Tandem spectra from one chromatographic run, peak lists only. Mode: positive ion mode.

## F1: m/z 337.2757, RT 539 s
(57.032 47), (127.055 42), (133.104 55),
(139.011 36), (143.003 58), (145.095 37),
(149.009 50), (155.071 43), (157.098 82),
(163.145 39), (169.099 36), (179.084 30),
(181.107 33), (182.993 43), (195.044 41),
(195.083 36), (195.127 42), (207.118 40),
(211.112 44), (219.117 36), (221.113 45),
(243.171 34), (249.123 30), (263.185 36),
(271.177 48), (279.240 36), (293.143 49),
(317.176 60), (335.153 36), (335.235 118),
(337.272 999)

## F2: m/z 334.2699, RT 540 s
(135.125 452), (155.009 500), (156.095 468),
(156.997 325), (157.105 389), (158.094 412),
(292.157 516), (296.242 380), (297.213 301),
(317.144 602), (332.292 999), (332.332 769)

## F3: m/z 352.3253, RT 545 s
(109.101 168), (121.100 42), (123.111 50),
(126.054 41), (131.082 84), (137.133 74),
(141.121 46), (142.133 56), (147.086 53),
(149.132 51), (151.143 42), (154.001 61),
(159.120 50), (161.148 54), (165.128 42),
(165.165 92), (175.148 56), (179.172 65),
(187.148 66), (191.181 53), (209.084 54),
(210.188 51), (218.111 57), (233.188 53),
(251.193 46), (265.212 66), (289.286 45),
(307.307 52), (308.304 44), (317.293 42),
(323.251 55), (335.296 999), (336.296 264),
(341.186 53), (350.261 105), (352.321 698)

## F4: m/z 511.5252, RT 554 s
(158.123 44), (167.141 43), (179.103 71),
(197.123 41), (211.952 63), (237.221 135),
(253.074 120), (255.232 48), (256.265 999),
(257.269 561), (261.155 39), (358.274 72),
(375.276 60), (386.301 59), (425.168 60),
(469.344 79), (508.321 57), (509.243 82)

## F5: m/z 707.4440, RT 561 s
(107.084 320), (155.088 405), (168.077 313),
(175.153 379), (181.122 392), (209.118 607),
(223.131 392), (251.179 326), (271.202 418),
(314.239 372), (365.224 398), (366.969 470),
(378.298 477), (379.293 712), (379.325 261),
(385.271 464), (423.299 379), (445.298 418),
(473.290 261), (507.393 307), (525.389 437),
(585.406 803), (586.412 294), (587.405 575),
(603.431 496), (605.436 281), (644.419 274),
(645.439 999), (646.426 307), (647.407 313),
(648.430 451), (663.454 353), (673.452 300),
(688.427 437), (690.439 294), (703.482 359)

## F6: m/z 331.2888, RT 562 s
(93.070 46), (109.100 109), (111.117 45),
(119.081 51), (123.116 114), (139.144 43),
(145.101 89), (147.080 79), (147.113 45),
(151.148 102), (155.177 81), (166.169 48),
(171.116 56), (175.153 81), (182.050 62),
(214.132 52), (221.224 175), (235.173 52),
(239.238 668), (240.240 93), (241.231 60),
(245.147 44), (257.247 149), (275.258 47),
(276.193 65), (293.228 57), (298.187 62),
(313.274 999), (314.277 209), (315.285 65),
(329.248 168)

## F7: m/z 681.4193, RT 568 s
(145.098 51), (161.099 51), (165.082 74),
(185.132 89), (192.114 58), (194.112 75),
(217.128 72), (220.139 70), (225.113 73),
(239.152 78), (256.142 73), (261.147 122),
(330.182 49), (337.256 79), (353.205 69),
(394.730 84), (395.278 53), (467.287 200),
(468.290 65), (485.329 48), (621.386 90),
(642.955 81), (658.229 83), (679.425 174),
(681.411 999)

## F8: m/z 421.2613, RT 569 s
(133.107 81), (144.083 338), (145.082 57),
(161.107 137), (169.100 56), (184.125 143),
(189.129 79), (208.122 94), (300.186 100),
(309.127 56), (400.330 80), (404.288 65),
(405.310 58), (418.272 60), (419.240 99),
(421.255 999)

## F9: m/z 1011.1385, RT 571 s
(223.130 38), (349.220 37), (353.113 33),
(379.283 33), (621.381 49), (642.435 34),
(653.351 36), (654.333 54), (659.420 106),
(660.423 57), (661.456 45), (663.410 35),
(671.303 45), (678.932 54), (679.936 44),
(681.209 38), (681.412 999), (681.625 60),
(681.913 471), (682.413 607), (682.908 62),
(683.418 123), (684.424 41), (993.617 37),
(1006.666 37), (1007.571 40), (1007.689 40),
(1009.517 93), (1011.128 37)

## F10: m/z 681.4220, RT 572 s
(105.081 24), (109.105 19), (159.086 23),
(159.118 19), (178.095 33), (179.139 23),
(185.097 22), (199.160 24), (207.112 35),
(217.161 32), (221.119 34), (223.105 19),
(261.133 20), (262.860 22), (264.133 34),
(264.182 19), (265.193 25), (447.285 30),
(449.285 38), (469.286 23), (511.303 27),
(527.312 51), (529.319 36), (538.372 29),
(589.337 27), (592.891 33), (603.377 60),
(604.385 59), (605.387 23), (621.391 88),
(622.394 36), (639.445 20), (663.398 26),
(678.450 22), (679.413 74), (681.413 999)

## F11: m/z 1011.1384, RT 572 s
(109.101 75), (199.141 56), (251.171 34),
(343.203 41), (349.207 87), (352.704 39),
(581.392 35), (603.373 30), (604.378 36),
(609.363 37), (617.379 35), (621.394 60),
(659.426 37), (660.428 82), (663.419 37),
(664.405 52), (679.419 37), (681.411 999),
(681.914 303), (682.340 30), (682.413 455),
(682.919 44), (683.415 136), (683.485 49),
(725.434 49), (790.421 60), (1006.613 36),
(1007.515 30), (1008.601 47), (1009.544 37),
(1011.134 45)

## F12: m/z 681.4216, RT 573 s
(109.100 29), (177.092 22), (195.116 21),
(201.152 24), (205.975 25), (209.129 23),
(250.172 23), (273.171 26), (277.194 26),
(322.151 24), (327.236 24), (357.200 25),
(375.229 33), (376.267 38), (413.273 21),
(417.236 49), (449.270 25), (527.317 47),
(528.323 28), (575.305 24), (590.354 26),
(592.392 26), (593.414 26), (603.377 77),
(604.390 31), (621.388 78), (621.524 24),
(622.402 28), (662.508 31), (663.402 27),
(664.409 30), (672.316 25), (678.422 38),
(678.479 38), (679.416 139), (681.413 999)

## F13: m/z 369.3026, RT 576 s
(97.099 38), (105.069 54), (119.089 38),
(131.083 30), (133.101 33), (144.078 120),
(157.099 48), (158.040 41), (159.117 38),
(161.108 25), (175.148 67), (198.125 38),
(217.153 56), (219.055 41), (263.180 27),
(265.191 31), (270.282 37), (282.281 25),
(308.291 36), (317.199 27), (319.190 26),
(352.211 41), (369.297 999)

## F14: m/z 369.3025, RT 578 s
(144.079 239), (159.114 40), (166.067 55),
(185.133 68), (191.105 42), (253.260 58),
(295.118 55), (349.189 44), (354.279 76),
(367.356 43), (369.297 999)

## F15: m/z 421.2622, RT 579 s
(54.984 26), (99.044 19), (105.071 17),
(107.046 21), (125.059 50), (131.089 19),
(133.104 17), (135.045 30), (135.114 33),
(144.078 43), (153.054 163), (154.056 56),
(169.102 16), (171.061 34), (171.133 16),
(172.139 18), (177.152 18), (227.125 22),
(233.165 20), (252.997 17), (278.116 17),
(309.129 36), (310.148 27), (359.197 24),
(361.235 32), (381.213 35), (407.329 29),
(419.115 28), (421.256 999)

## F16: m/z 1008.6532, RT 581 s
(197.119 30), (238.128 18), (251.177 34),
(253.194 18), (275.160 21), (352.721 27),
(507.296 20), (528.319 22), (549.399 27),
(592.399 42), (603.370 21), (604.384 22),
(641.420 87), (642.426 39), (643.429 33),
(659.434 49), (660.432 53), (664.400 31),
(669.410 28), (678.404 19), (678.920 22),
(679.416 34), (679.925 19), (681.413 999),
(681.914 363), (682.414 415), (682.498 24),
(682.912 66), (683.415 100), (684.414 26),
(685.433 22), (726.441 35), (728.423 24),
(1005.568 18), (1005.657 19), (1006.623 30)

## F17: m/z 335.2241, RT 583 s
(105.070 227), (107.086 160), (109.102 479),
(121.069 248), (129.075 189), (149.024 508),
(156.021 294), (168.027 999), (168.092 218),
(178.081 260), (179.185 265), (195.113 197),
(223.098 374), (223.143 306), (224.122 180),
(231.208 206), (236.056 239), (236.234 273),
(241.274 189), (280.690 269), (310.132 244),
(333.154 332), (333.244 176), (333.355 357)

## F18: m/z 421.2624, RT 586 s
(95.089 125), (97.064 103), (107.049 278),
(121.097 191), (125.061 445), (126.061 92),
(135.045 270), (136.046 90), (137.092 125),
(145.108 88), (147.083 149), (148.047 125),
(153.055 999), (154.054 250), (155.056 96),
(157.099 88), (158.975 105), (159.110 96),
(169.102 208), (171.064 506), (171.121 125),
(172.064 88), (173.130 92), (187.113 134),
(227.128 182), (227.200 138), (243.171 121),
(245.225 184), (309.135 88), (315.303 101),
(341.305 85), (369.201 127), (378.231 162),
(418.288 175), (418.358 134), (419.280 136)

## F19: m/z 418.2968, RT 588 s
(105.066 217), (107.055 172), (109.066 217),
(118.881 225), (125.060 378), (135.048 229),
(146.093 225), (146.115 233), (153.057 907),
(154.057 221), (159.084 244), (171.066 579),
(172.139 221), (227.129 766), (228.127 267),
(249.117 328), (287.202 206), (306.178 164),
(309.124 149), (339.261 263), (375.278 286),
(399.285 248), (416.242 179), (416.277 175),
(418.292 999)

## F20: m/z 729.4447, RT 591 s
(109.098 64), (149.094 73), (173.130 103),
(179.106 64), (187.113 999), (188.113 170),
(197.127 196), (222.103 79), (227.183 114),
(243.196 78), (249.164 65), (253.197 80),
(259.116 82), (261.161 78), (265.201 75),
(267.119 74), (269.192 306), (304.166 65),
(335.223 89), (336.235 66), (339.294 66),
(384.282 79), (413.263 98), (415.242 115),
(416.274 92), (417.245 93), (418.290 196),
(421.257 172), (427.286 92), (432.109 79),
(472.215 75), (725.390 93), (726.435 79),
(727.457 160), (727.567 74), (729.434 593)

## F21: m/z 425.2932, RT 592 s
(109.099 428), (161.096 687), (165.194 517),
(172.120 437), (173.095 357), (187.140 865),
(199.151 999), (204.013 535), (215.146 606),
(223.141 562), (269.191 375), (287.202 740),
(292.979 936), (293.973 366), (294.970 383),
(296.971 339), (379.330 651), (385.257 669),
(407.328 535), (422.388 526), (423.266 508)

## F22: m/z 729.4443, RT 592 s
(103.074 60), (109.100 70), (133.084 62),
(141.059 77), (146.117 65), (173.100 60),
(175.116 75), (187.111 999), (188.115 301),
(189.120 94), (213.135 68), (223.142 54),
(264.268 67), (269.189 196), (315.203 94),
(335.214 54), (336.223 79), (337.174 62),
(383.280 82), (409.189 67), (413.272 75),
(414.189 59), (414.329 67), (415.247 141),
(418.293 101), (421.256 92), (432.229 66),
(433.252 95), (551.279 62), (562.430 62),
(575.299 62), (645.438 86), (721.908 62),
(727.453 81), (727.527 87), (729.438 859)

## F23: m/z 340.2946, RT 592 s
(155.108 242), (237.075 226), (338.242 440),
(340.291 999)

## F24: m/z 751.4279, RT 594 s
(147.047 579), (187.114 859), (188.117 469),
(243.161 659), (263.175 779), (271.205 659),
(279.122 629), (295.192 480), (339.289 480),
(361.236 400), (431.263 619), (432.278 579),
(432.359 440), (433.263 599), (439.261 440),
(567.370 380), (650.836 649), (732.443 769),
(747.504 420), (748.904 579), (749.510 999)

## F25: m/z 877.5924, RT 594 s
(183.030 78), (193.127 93), (263.114 62),
(303.180 80), (310.277 95), (339.289 53),
(399.167 63), (543.312 56), (717.427 55),
(873.539 55), (873.626 59), (874.447 52),
(874.515 86), (875.454 52), (877.587 999)

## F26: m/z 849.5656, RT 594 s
(184.077 625), (188.102 593), (309.281 406),
(363.196 666), (522.277 707), (527.222 510),
(530.321 728), (535.328 448), (537.398 999),
(617.163 666), (681.405 395), (808.004 395),
(846.577 448), (847.261 458), (847.454 468)

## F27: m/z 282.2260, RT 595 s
(119.098 242), (134.097 999), (135.097 158),
(148.112 362), (149.117 379), (155.087 229),
(157.104 200), (168.086 158), (173.134 221),
(183.122 254), (195.105 162), (197.134 300),
(210.123 246), (211.129 196), (222.136 391),
(226.159 242), (227.161 304), (237.167 371)

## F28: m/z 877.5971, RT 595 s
(310.276 90), (339.300 48), (367.190 58),
(400.178 75), (447.210 50), (503.313 49),
(505.327 55), (537.394 49), (558.349 80),
(565.302 78), (568.296 57), (615.267 82),
(718.441 54), (874.532 101), (875.504 84),
(877.584 999)

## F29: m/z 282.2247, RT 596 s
(105.067 38), (106.067 75), (119.084 38),
(133.110 36), (134.096 629), (135.101 210),
(143.091 50), (148.114 38), (179.083 39),
(199.110 35), (200.205 48), (210.126 60),
(211.139 88), (226.158 102), (237.165 50),
(247.244 50), (267.193 38), (268.178 62),
(280.198 34), (282.223 999)

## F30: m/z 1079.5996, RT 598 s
(135.080 30), (185.093 23), (251.175 23),
(255.163 15), (270.197 32), (272.216 18),
(273.218 14), (297.188 15), (351.261 15),
(434.266 22), (449.207 15), (452.131 16),
(503.361 15), (726.415 26), (746.427 15),
(751.396 26), (759.567 17), (760.447 17),
(777.421 22), (1022.585 21), (1023.597 30),
(1061.843 22), (1076.600 27), (1079.587 999)

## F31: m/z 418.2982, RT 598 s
(173.104 54), (181.200 71), (191.116 63),
(205.039 52), (271.256 60), (381.352 45),
(383.835 68), (416.268 177), (418.293 999)

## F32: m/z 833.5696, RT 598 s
(109.031 423), (135.084 247), (264.145 379),
(310.288 335), (336.279 310), (339.278 999),
(340.300 291), (371.189 278), (391.761 430),
(401.234 360), (428.665 417), (436.311 354),
(448.305 285), (513.332 266), (513.414 417),
(515.328 278), (515.408 405), (517.282 322),
(517.330 500), (517.369 519), (518.335 538),
(519.312 405), (519.393 316), (521.399 272),
(537.323 474), (752.452 398), (830.570 461)

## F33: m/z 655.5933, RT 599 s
(109.105 14), (123.084 16), (165.086 12),
(174.128 20), (179.109 28), (187.131 15),
(196.124 21), (205.142 13), (211.151 13),
(235.147 25), (247.141 15), (290.358 16),
(293.187 23), (308.167 15), (332.180 17),
(336.278 122), (336.781 94), (337.283 24),
(338.788 24), (339.288 999), (340.291 196),
(341.298 30), (356.238 16), (373.251 13),
(404.375 15), (447.331 16), (494.431 26),
(494.931 12), (495.327 13), (495.432 16),
(495.953 17), (499.325 15), (506.339 16),
(639.421 17), (644.389 15), (653.420 17)

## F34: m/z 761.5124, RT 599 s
(147.115 566), (184.072 466), (279.214 688),
(325.211 488), (385.267 577), (399.145 999),
(418.293 899), (441.223 655), (445.093 455),
(449.338 444), (599.973 655), (742.437 522),
(757.424 422), (757.509 522), (758.464 655),
(758.508 444), (759.117 444), (759.478 444),
(759.497 733), (759.564 788)

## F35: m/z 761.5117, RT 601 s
(93.071 76), (109.101 63), (147.077 62),
(163.108 114), (171.116 92), (184.074 142),
(185.150 110), (188.072 111), (190.142 72),
(195.106 60), (239.121 93), (241.135 76),
(285.098 73), (309.282 51), (335.225 57),
(342.120 60), (349.166 68), (350.295 62),
(367.191 55), (418.290 88), (436.337 97),
(445.262 77), (447.308 55), (449.282 67),
(501.442 71), (507.230 52), (530.779 73),
(618.307 57), (716.356 71), (757.424 86),
(757.482 76), (757.546 97), (758.462 77),
(759.475 63), (759.551 83), (761.500 999)

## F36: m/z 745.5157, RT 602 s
(109.110 137), (149.095 110), (157.095 227),
(163.116 155), (171.117 232), (181.128 205),
(187.110 102), (197.127 95), (208.119 95),
(211.149 122), (255.177 212), (261.186 110),
(283.209 242), (295.191 192), (301.205 120),
(311.291 112), (321.201 192), (345.193 107),
(361.239 999), (399.264 242), (402.334 97),
(430.289 107), (431.299 95), (503.286 95),
(650.402 120), (731.454 105), (741.403 100),
(741.534 270), (742.415 127), (743.439 210)

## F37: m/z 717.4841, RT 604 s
(121.073 68), (185.098 74), (194.126 83),
(211.154 104), (214.128 51), (265.105 59),
(344.229 53), (415.252 64), (603.388 55),
(714.521 50), (715.319 74), (715.407 82),
(715.467 80), (717.474 999)

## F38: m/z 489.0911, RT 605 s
(105.068 20), (106.092 28), (121.028 42),
(121.100 23), (123.121 44), (135.084 26),
(147.118 40), (148.963 20), (149.023 999),
(149.133 19), (150.026 100), (159.157 25),
(172.958 82), (174.953 75), (175.158 32),
(180.115 41), (187.116 27), (205.089 35),
(213.092 27), (227.075 27), (247.149 27),
(250.255 28), (266.104 30), (273.187 27),
(293.198 28), (299.125 43), (373.209 29),
(417.027 57), (418.029 80), (419.018 51),
(449.274 22), (469.407 36), (486.289 34),
(486.365 20), (487.174 28), (487.298 21)

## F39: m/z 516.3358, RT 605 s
(142.088 60), (151.063 57), (157.105 85),
(175.110 50), (195.122 64), (200.143 55),
(202.123 96), (203.140 41), (211.062 55),
(221.118 42), (230.116 96), (239.234 45),
(248.128 83), (249.129 35), (259.216 53),
(261.109 36), (266.131 39), (301.220 51),
(317.169 72), (344.180 103), (344.216 98),
(404.188 37), (404.229 57), (405.224 45),
(514.162 47), (514.410 66), (516.331 999)

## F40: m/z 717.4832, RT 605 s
(109.104 70), (155.083 126), (253.198 142),
(254.201 59), (285.133 57), (415.240 95),
(416.239 52), (421.305 48), (432.242 66),
(661.418 73), (685.936 64), (697.499 67),
(713.388 60), (714.511 62), (715.410 83),
(717.476 999)

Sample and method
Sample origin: Cyanobacteria
Mass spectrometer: maXis
Preparation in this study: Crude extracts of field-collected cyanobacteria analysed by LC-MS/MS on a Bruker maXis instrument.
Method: maXis LC-MS/MS
Material: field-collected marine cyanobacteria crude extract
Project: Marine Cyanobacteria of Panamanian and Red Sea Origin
